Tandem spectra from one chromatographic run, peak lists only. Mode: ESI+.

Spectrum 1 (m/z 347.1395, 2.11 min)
1. (331.277,460)
2. (328.184,640)
3. (326.093,460)
4. (315.168,520)
5. (273.079,520)
6. (252.116,520)
7. (217.094,460)
8. (190.094,460)
9. (189.052,460)
10. (186.085,780)
11. (185.081,10000)
12. (181.094,440)
13. (181.022,480)
14. (157.087,480)
15. (153.052,2321)
16. (142.063,460)
17. (139.042,760)
18. (132.994,440)
19. (125.061,840)
20. (123.046,900)
21. (111.983,460)
22. (110.036,1920)

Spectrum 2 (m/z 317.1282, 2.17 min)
1. (300.153,839)
2. (299.107,1615)
3. (281.103,807)
4. (263.089,1708)
5. (251.092,1490)
6. (228.092,807)
7. (227.186,776)
8. (227.091,1180)
9. (223.101,1056)
10. (221.082,1087)
11. (210.086,901)
12. (209.081,3479)
13. (203.064,1087)
14. (197.080,3074)
15. (194.058,1615)
16. (171.098,10000)
17. (159.113,1583)
18. (159.039,807)
19. (149.059,1305)
20. (141.055,776)
21. (109.027,807)
22. (105.034,963)

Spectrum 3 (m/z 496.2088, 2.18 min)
1. (423.917,952)
2. (347.135,1871)
3. (318.131,919)
4. (317.122,2075)
5. (300.117,986)
6. (299.109,1122)
7. (281.100,4558)
8. (251.093,1871)
9. (227.092,4250)
10. (209.079,2959)
11. (197.084,1293)
12. (194.064,1157)
13. (187.085,1190)
14. (186.084,2075)
15. (185.081,10000)
16. (170.058,1327)
17. (154.062,1190)
18. (153.054,2585)
19. (145.064,952)
20. (133.048,1327)
21. (125.059,1700)
22. (115.041,986)

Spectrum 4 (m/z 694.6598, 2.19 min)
1. (694.652,10000)
2. (692.708,960)
3. (689.305,994)
4. (685.849,894)
5. (674.825,861)
6. (665.352,1093)
7. (664.328,1060)
8. (653.272,960)
9. (646.305,1556)
10. (573.826,894)
11. (573.778,894)
12. (568.580,861)
13. (549.109,927)
14. (539.249,1126)
15. (531.942,994)
16. (516.552,960)
17. (462.225,894)
18. (343.160,960)
19. (226.120,1225)
20. (195.090,1225)
21. (177.086,1192)
22. (110.074,894)

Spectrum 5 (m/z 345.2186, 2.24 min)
1. (328.191,1147)
2. (327.200,4722)
3. (311.130,880)
4. (300.194,1052)
5. (282.178,1453)
6. (246.146,4685)
7. (229.119,1644)
8. (215.105,1128)
9. (214.119,8511)
10. (212.091,1013)
11. (197.093,1912)
12. (186.125,1625)
13. (186.083,1395)
14. (185.081,10000)
15. (177.111,1836)
16. (169.098,1090)
17. (163.074,2026)
18. (154.063,1320)
19. (153.054,1033)
20. (133.087,1989)
21. (125.060,1300)
22. (113.110,822)

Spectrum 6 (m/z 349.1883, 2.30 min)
1. (330.181,5250)
2. (318.218,6249)
3. (317.144,5250)
4. (311.066,6500)
5. (305.141,5250)
6. (301.184,5751)
7. (301.098,6500)
8. (283.088,5501)
9. (270.189,6500)
10. (230.117,5751)
11. (223.161,5999)
12. (219.217,5751)
13. (201.123,8748)
14. (192.031,6249)
15. (187.112,5751)
16. (185.083,10000)
17. (163.015,5000)
18. (149.061,5000)
19. (135.043,5000)
20. (115.084,5000)
21. (102.096,5250)
22. (92.050,5250)

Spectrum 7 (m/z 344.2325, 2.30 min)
1. (329.206,2949)
2. (327.200,10000)
3. (309.200,2949)
4. (293.174,2949)
5. (292.164,2949)
6. (283.171,4744)
7. (275.173,3718)
8. (272.071,3462)
9. (248.092,2949)
10. (240.155,3206)
11. (227.171,3076)
12. (216.116,2820)
13. (203.096,3076)
14. (188.999,2820)
15. (178.117,5127)
16. (177.113,9741)
17. (164.075,2949)
18. (163.072,7437)
19. (133.085,3975)
20. (125.093,3076)
21. (112.088,5259)
22. (105.036,3333)

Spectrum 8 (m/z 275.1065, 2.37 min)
1. (275.105,1059)
2. (258.076,1569)
3. (243.119,1177)
4. (231.113,941)
5. (223.132,1098)
6. (202.086,10000)
7. (188.070,1137)
8. (184.073,1490)
9. (183.074,902)
10. (165.101,902)
11. (159.089,2864)
12. (156.079,2157)
13. (155.072,2666)
14. (147.080,1059)
15. (138.063,941)
16. (135.959,1059)
17. (129.071,1333)
18. (128.062,941)
19. (118.046,1020)
20. (114.062,902)
21. (109.100,941)
22. (99.989,980)

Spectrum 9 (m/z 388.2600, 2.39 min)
1. (373.229,895)
2. (372.231,1219)
3. (371.228,10000)
4. (327.202,846)
5. (265.170,1169)
6. (225.140,821)
7. (221.146,1343)
8. (209.153,970)
9. (208.141,1891)
10. (207.138,9204)
11. (190.132,796)
12. (189.128,1443)
13. (177.111,3730)
14. (163.112,1194)
15. (161.131,1094)
16. (149.096,1791)
17. (147.116,1493)
18. (135.116,1443)
19. (133.085,3533)
20. (123.082,1343)
21. (119.084,995)
22. (113.062,1517)

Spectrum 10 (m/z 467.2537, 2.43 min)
1. (467.247,10000)
2. (464.870,636)
3. (464.715,636)
4. (444.719,751)
5. (438.148,693)
6. (412.185,781)
7. (407.099,723)
8. (369.672,693)
9. (305.102,693)
10. (285.071,636)
11. (245.004,723)
12. (244.084,607)
13. (222.120,607)
14. (215.141,665)
15. (207.079,693)
16. (188.065,578)
17. (178.059,693)
18. (173.044,693)
19. (167.068,1185)
20. (160.076,665)
21. (134.085,665)
22. (120.083,954)

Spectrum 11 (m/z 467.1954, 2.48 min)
1. (461.199,5897)
2. (447.191,5383)
3. (436.244,5897)
4. (415.141,5383)
5. (388.719,5640)
6. (357.103,5640)
7. (349.188,5640)
8. (310.982,5897)
9. (303.074,5126)
10. (300.177,5897)
11. (293.109,5897)
12. (282.145,5126)
13. (268.965,5383)
14. (261.087,6149)
15. (240.150,5640)
16. (224.118,5897)
17. (211.109,10000)
18. (130.046,5897)
19. (129.116,5126)
20. (129.100,5640)
21. (127.088,6663)
22. (110.973,5640)

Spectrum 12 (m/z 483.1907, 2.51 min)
1. (483.184,10000)
2. (481.184,579)
3. (475.461,519)
4. (474.950,459)
5. (471.257,499)
6. (443.236,479)
7. (442.294,479)
8. (414.404,499)
9. (343.016,519)
10. (286.096,479)
11. (281.132,499)
12. (267.155,679)
13. (252.135,479)
14. (245.107,579)
15. (241.108,459)
16. (209.121,519)
17. (182.085,439)
18. (175.079,439)
19. (173.062,459)
20. (165.050,439)
21. (137.062,1218)
22. (133.049,459)

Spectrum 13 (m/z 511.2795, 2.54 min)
1. (511.272,10000)
2. (509.208,1121)
3. (464.253,872)
4. (446.267,1079)
5. (364.060,913)
6. (357.245,996)
7. (283.150,1287)
8. (268.159,1162)
9. (244.165,872)
10. (240.143,1038)
11. (225.102,1411)
12. (221.096,872)
13. (163.073,872)
14. (157.132,913)
15. (147.111,913)
16. (136.077,830)
17. (125.070,1494)
18. (122.067,830)
19. (120.081,1619)
20. (112.090,955)
21. (104.055,830)
22. (97.086,1038)

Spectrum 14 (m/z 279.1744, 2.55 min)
1. (277.079,422)
2. (263.160,404)
3. (263.120,404)
4. (263.089,404)
5. (257.119,440)
6. (237.121,404)
7. (237.093,459)
8. (236.989,404)
9. (233.166,422)
10. (232.113,569)
11. (232.087,404)
12. (231.109,1449)
13. (228.028,459)
14. (193.088,440)
15. (186.091,440)
16. (166.085,2166)
17. (132.102,771)
18. (121.084,1981)
19. (120.081,10000)
20. (111.046,422)
21. (103.053,1707)
22. (93.072,404)

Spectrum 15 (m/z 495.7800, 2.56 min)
1. (495.774,10000)
2. (494.255,1929)
3. (493.742,1771)
4. (493.515,1142)
5. (487.255,2244)
6. (453.931,984)
7. (444.253,984)
8. (443.760,3662)
9. (443.257,1771)
10. (436.215,1142)
11. (435.734,1102)
12. (429.255,1575)
13. (393.709,1063)
14. (368.195,984)
15. (353.691,1142)
16. (304.174,2520)
17. (279.134,984)
18. (273.115,945)
19. (251.139,984)
20. (242.108,1614)
21. (240.146,984)
22. (239.170,945)

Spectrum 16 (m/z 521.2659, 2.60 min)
1. (517.772,6100)
2. (515.495,5853)
3. (508.002,5853)
4. (498.200,5610)
5. (467.226,5610)
6. (447.250,6587)
7. (423.921,5853)
8. (352.201,6100)
9. (351.257,5610)
10. (346.053,5123)
11. (337.100,9026)
12. (328.114,5367)
13. (320.972,5610)
14. (297.191,5853)
15. (286.200,5610)
16. (261.106,5610)
17. (240.124,5610)
18. (234.008,5123)
19. (215.124,5123)
20. (152.113,5853)
21. (120.081,10000)
22. (93.043,6340)

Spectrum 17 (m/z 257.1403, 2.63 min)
1. (257.136,10000)
2. (255.124,1879)
3. (251.041,701)
4. (239.145,701)
5. (237.219,1051)
6. (236.038,732)
7. (231.933,701)
8. (219.211,828)
9. (206.079,637)
10. (196.099,637)
11. (190.994,701)
12. (187.077,1083)
13. (180.071,732)
14. (167.061,764)
15. (158.038,701)
16. (140.030,701)
17. (130.984,732)
18. (130.051,1210)
19. (129.067,764)
20. (125.064,828)
21. (107.084,637)
22. (93.072,828)

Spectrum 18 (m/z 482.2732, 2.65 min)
1. (482.267,9687)
2. (480.020,2048)
3. (446.246,2048)
4. (400.169,2048)
5. (392.148,1655)
6. (383.242,1969)
7. (377.168,1733)
8. (349.215,1811)
9. (322.141,1655)
10. (308.180,2205)
11. (305.175,1811)
12. (267.157,10000)
13. (265.145,2599)
14. (212.119,1891)
15. (207.102,1575)
16. (205.081,1575)
17. (205.033,1575)
18. (196.010,1655)
19. (166.067,1575)
20. (120.083,2048)
21. (107.058,1655)
22. (95.092,1655)

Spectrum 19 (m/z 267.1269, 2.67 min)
1. (265.141,984)
2. (250.115,2422)
3. (249.112,10000)
4. (231.100,411)
5. (219.103,941)
6. (217.090,422)
7. (189.091,844)
8. (187.078,681)
9. (173.061,822)
10. (171.044,573)
11. (159.079,800)
12. (157.067,335)
13. (155.058,357)
14. (145.065,454)
15. (143.059,411)
16. (141.069,995)
17. (131.049,735)
18. (129.069,670)
19. (128.063,443)
20. (116.061,681)
21. (115.053,422)
22. (103.054,346)

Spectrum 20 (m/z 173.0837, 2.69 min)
1. (173.082,10000)
2. (171.097,2091)
3. (170.974,723)
4. (156.069,875)
5. (155.070,1445)
6. (153.093,798)
7. (151.017,1027)
8. (145.083,723)
9. (143.062,1027)
10. (142.062,837)
11. (133.056,798)
12. (132.008,912)
13. (130.035,875)
14. (129.084,875)
15. (128.987,723)
16. (113.059,1027)
17. (111.045,4297)
18. (109.100,912)
19. (107.050,723)
20. (101.058,837)
21. (95.087,1711)
22. (91.050,837)

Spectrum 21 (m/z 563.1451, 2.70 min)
1. (561.335,2500)
2. (560.324,4084)
3. (554.638,1464)
4. (553.843,1830)
5. (546.967,1525)
6. (544.300,5913)
7. (543.297,10000)
8. (534.683,1342)
9. (522.474,1525)
10. (499.555,1403)
11. (471.253,1708)
12. (456.124,1403)
13. (455.248,1951)
14. (442.198,1647)
15. (423.659,1586)
16. (399.680,1464)
17. (325.185,1342)
18. (317.048,1403)
19. (287.141,2012)
20. (272.127,1342)
21. (221.131,1464)
22. (180.116,1342)

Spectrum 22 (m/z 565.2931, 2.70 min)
1. (545.306,10000)
2. (502.920,5791)
3. (451.241,6319)
4. (391.074,7368)
5. (365.100,5528)
6. (338.105,6052)
7. (331.218,6052)
8. (325.094,5791)
9. (323.157,5528)
10. (293.147,5264)
11. (267.152,7896)
12. (267.113,5791)
13. (249.148,5528)
14. (239.056,5264)
15. (238.958,5791)
16. (214.084,5528)
17. (205.095,5791)
18. (201.126,6319)
19. (171.106,5264)
20. (120.083,6580)
21. (119.048,6580)
22. (99.953,6052)

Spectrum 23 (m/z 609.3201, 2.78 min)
1. (609.312,10000)
2. (607.244,452)
3. (607.204,485)
4. (589.347,549)
5. (550.805,372)
6. (511.148,372)
7. (499.170,404)
8. (486.234,436)
9. (477.293,420)
10. (365.133,452)
11. (351.184,372)
12. (323.143,452)
13. (307.157,598)
14. (295.063,388)
15. (293.126,388)
16. (226.123,468)
17. (221.084,356)
18. (220.130,372)
19. (210.065,388)
20. (207.165,404)
21. (155.067,468)
22. (121.065,356)

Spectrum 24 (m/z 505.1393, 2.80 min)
1. (502.318,5744)
2. (502.123,4892)
3. (483.904,5532)
4. (450.232,4468)
5. (423.094,5532)
6. (408.424,4468)
7. (383.188,4468)
8. (381.093,4468)
9. (372.166,4892)
10. (353.059,4680)
11. (345.110,5104)
12. (275.126,4468)
13. (261.122,4892)
14. (213.187,5104)
15. (191.073,5104)
16. (181.049,10000)
17. (160.106,4468)
18. (152.064,4468)
19. (137.058,4468)
20. (128.987,4680)
21. (125.061,5104)
22. (109.063,5104)

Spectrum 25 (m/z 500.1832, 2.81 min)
1. (478.053,657)
2. (460.277,525)
3. (347.102,481)
4. (345.720,481)
5. (344.107,503)
6. (343.103,3369)
7. (325.095,1204)
8. (283.151,1422)
9. (253.108,481)
10. (241.071,481)
11. (199.061,1292)
12. (182.052,1532)
13. (181.049,10000)
14. (167.117,503)
15. (167.064,525)
16. (140.045,875)
17. (138.027,919)
18. (126.097,481)
19. (117.059,503)
20. (110.071,481)
21. (110.036,569)
22. (102.053,481)

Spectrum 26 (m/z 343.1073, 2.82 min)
1. (341.313,419)
2. (341.190,629)
3. (325.092,2290)
4. (308.131,403)
5. (302.718,387)
6. (292.082,435)
7. (219.060,452)
8. (213.164,468)
9. (199.059,693)
10. (182.052,1049)
11. (181.084,468)
12. (181.050,10000)
13. (163.075,2693)
14. (155.065,984)
15. (140.048,661)
16. (138.031,435)
17. (127.041,919)
18. (125.024,484)
19. (109.032,371)
20. (107.089,371)
21. (107.011,387)
22. (105.035,581)

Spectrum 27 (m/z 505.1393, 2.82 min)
1. (498.018,3333)
2. (433.243,3333)
3. (433.181,3056)
4. (427.263,3056)
5. (426.750,3751)
6. (423.082,3333)
7. (420.179,3196)
8. (382.702,3474)
9. (339.168,3333)
10. (297.155,5000)
11. (280.168,3056)
12. (279.060,3056)
13. (275.134,3056)
14. (210.997,3196)
15. (209.153,10000)
16. (194.993,3611)
17. (183.106,3056)
18. (137.025,3333)
19. (133.102,4862)
20. (130.064,2918)
21. (121.065,3196)
22. (109.100,3196)

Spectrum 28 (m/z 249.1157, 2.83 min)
1. (233.077,4693)
2. (221.124,3827)
3. (216.087,2840)
4. (204.086,3704)
5. (202.063,3211)
6. (201.100,2964)
7. (189.092,5680)
8. (188.081,3333)
9. (187.077,10000)
10. (185.064,3211)
11. (181.091,2840)
12. (159.079,6049)
13. (157.066,4938)
14. (148.087,2964)
15. (147.046,3087)
16. (136.008,3458)
17. (130.046,3458)
18. (129.066,2964)
19. (123.046,3704)
20. (119.061,3580)
21. (115.055,3333)
22. (81.065,2964)

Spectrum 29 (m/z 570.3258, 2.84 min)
1. (568.020,3732)
2. (567.276,3435)
3. (567.040,4480)
4. (548.494,3435)
5. (498.249,3435)
6. (491.178,3583)
7. (471.197,3583)
8. (423.057,3583)
9. (397.121,4480)
10. (392.172,3435)
11. (361.163,10000)
12. (350.215,3435)
13. (331.229,3435)
14. (307.157,5075)
15. (263.108,4181)
16. (219.102,8212)
17. (187.090,3285)
18. (153.056,3732)
19. (142.089,3583)
20. (129.105,3583)
21. (117.071,4031)
22. (97.078,3882)

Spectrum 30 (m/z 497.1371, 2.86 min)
1. (495.497,545)
2. (485.060,692)
3. (438.202,566)
4. (343.102,2747)
5. (339.175,461)
6. (337.087,461)
7. (325.092,2034)
8. (285.283,566)
9. (271.072,545)
10. (267.157,713)
11. (251.132,503)
12. (206.136,482)
13. (199.060,1048)
14. (182.054,1614)
15. (181.050,10000)
16. (167.071,1174)
17. (155.067,776)
18. (153.055,671)
19. (145.011,461)
20. (142.027,461)
21. (140.051,1153)
22. (123.013,482)

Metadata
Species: Homo sapiens
Mass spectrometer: maXis
Preparation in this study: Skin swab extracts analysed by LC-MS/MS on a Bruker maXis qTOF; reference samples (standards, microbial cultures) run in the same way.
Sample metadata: material: skin swab
Project: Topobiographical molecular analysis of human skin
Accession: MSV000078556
